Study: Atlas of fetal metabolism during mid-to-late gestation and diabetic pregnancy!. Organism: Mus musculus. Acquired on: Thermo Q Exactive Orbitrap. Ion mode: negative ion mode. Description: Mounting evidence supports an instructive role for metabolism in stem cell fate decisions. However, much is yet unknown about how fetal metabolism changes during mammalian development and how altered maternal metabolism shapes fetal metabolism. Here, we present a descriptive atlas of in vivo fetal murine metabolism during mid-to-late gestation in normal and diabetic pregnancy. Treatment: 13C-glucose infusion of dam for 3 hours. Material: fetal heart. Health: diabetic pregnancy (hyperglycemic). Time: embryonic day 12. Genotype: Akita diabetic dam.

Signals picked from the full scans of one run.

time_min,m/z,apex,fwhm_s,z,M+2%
18.29,895.696,2.4e4,20,-,-
18.29,811.757,2.3e4,17,-,-
18.29,140.956,2.2e4,14,-,-
18.29,838.387,1.8e4,14,-,-
18.29,73.976,1.6e4,14,-,-
18.35,546.822,2.3e5,41,-,-
18.35,738.753,2.1e5,31,1,-
18.35,378.884,1.6e5,27,-,-
18.35,100.987,1.6e5,31,-,-
18.35,182.987,1.6e5,31,-,-
18.35,122.971,1.3e5,28,-,-
18.35,100.980,1.3e5,31,-,-
18.35,897.700,1.2e5,24,-,-
18.35,100.987,1.2e5,38,-,-
18.35,134.984,1.2e5,44,-,-
18.35,182.935,1.1e5,127,-,-
18.35,754.078,1.1e5,27,-,-
18.35,253.926,1.0e5,24,-,-
18.35,767.410,1.0e5,24,-,-
18.35,760.748,9.9e4,27,-,-
18.35,314.898,9.8e4,41,-,-
18.35,101.012,9.2e4,17,-,-
18.35,343.895,8.7e4,34,-,-
18.35,983.667,8.7e4,24,-,-
18.35,838.053,8.6e4,24,-,-
18.35,749.757,8.0e4,24,-,-
18.35,860.042,7.6e4,24,-,-
18.35,873.374,7.5e4,24,-,-
18.35,123.002,7.2e4,28,-,-
18.35,855.721,6.9e4,24,-,-
18.35,122.982,6.8e4,31,-,-
18.35,719.258,6.6e4,31,2,-
18.35,895.363,6.4e4,24,-,-
18.35,122.930,6.2e4,24,-,-
18.35,100.998,5.8e4,24,-,-
18.35,293.918,5.6e4,21,-,-
18.35,122.949,5.2e4,27,-,-
18.35,100.970,5.1e4,31,-,-
18.35,183.030,4.7e4,30,-,-
18.35,580.309,4.7e4,31,2,-
18.35,178.974,4.2e4,208,-,-
18.35,817.393,4.1e4,21,-,-
18.35,183.023,4.1e4,31,-,-
18.35,122.958,3.8e4,27,-,-
18.35,825.056,3.6e4,20,-,-
18.35,788.083,3.4e4,20,-,-
18.35,789.733,3.4e4,24,3,-
18.35,808.751,3.3e4,21,-,-
18.35,860.375,3.2e4,21,-,-
18.35,845.220,3.2e4,24,-,-
18.35,188.869,3.1e4,24,-,-
18.35,149.977,3.1e4,17,-,-
18.35,99.005,3.1e4,38,-,-
18.35,754.412,3.0e4,17,-,-
18.35,144.954,2.8e4,58,-,-
18.35,732.425,2.8e4,21,-,-
18.35,724.768,2.7e4,17,-,-
18.35,272.017,2.7e4,14,-,-
18.35,966.007,2.6e4,21,-,-
18.35,449.858,2.5e4,34,-,-
18.35,185.033,2.2e4,17,-,-
18.35,188.974,2.2e4,17,-,-
18.35,727.775,2.0e4,14,-,-
18.35,898.202,2.0e4,20,-,-
18.35,79.863,2.0e4,14,-,-
18.35,184.892,1.9e4,137,-,-
18.35,103.411,1.8e4,17,-,-
18.40,268.923,2.3e5,28,-,-
18.40,237.931,1.9e5,24,-,-
18.40,484.848,1.8e5,41,-,-
18.40,187.954,1.4e5,24,-,-
18.40,356.902,1.3e5,21,-,-
18.40,246.941,1.3e5,21,-,-
18.40,147.961,1.2e5,24,-,-
18.40,877.703,1.2e5,31,-,-
18.40,82.973,1.1e5,31,-,-
18.40,124.000,1.0e5,28,-,-
18.40,165.972,9.1e4,28,-,-
18.40,707.766,8.6e4,31,-,-
18.40,81.989,7.3e4,34,-,-
18.40,164.976,5.7e4,28,-,-
18.40,190.953,5.4e4,24,-,-
18.40,150.961,5.2e4,28,-,-
18.40,270.941,4.8e4,21,-,-
18.40,168.971,4.6e4,28,-,-
18.40,772.240,4.2e4,27,2,-
18.40,99.041,4.1e4,34,-,-
18.40,683.769,3.9e4,31,-,-
18.40,250.938,3.9e4,24,-,-
18.40,256.925,3.9e4,21,-,-
18.40,359.890,3.8e4,24,-,-
18.40,864.712,3.2e4,31,-,-
18.40,202.951,3.2e4,14,-,-
18.40,767.742,2.9e4,24,-,-
18.40,972.675,2.8e4,24,-,-
18.40,803.398,2.7e4,20,-,-
18.40,310.934,2.6e4,17,-,-
18.40,867.214,2.3e4,17,-,-
18.46,100.996,1.6e5,27,-,-
18.46,122.961,1.3e5,28,-,-
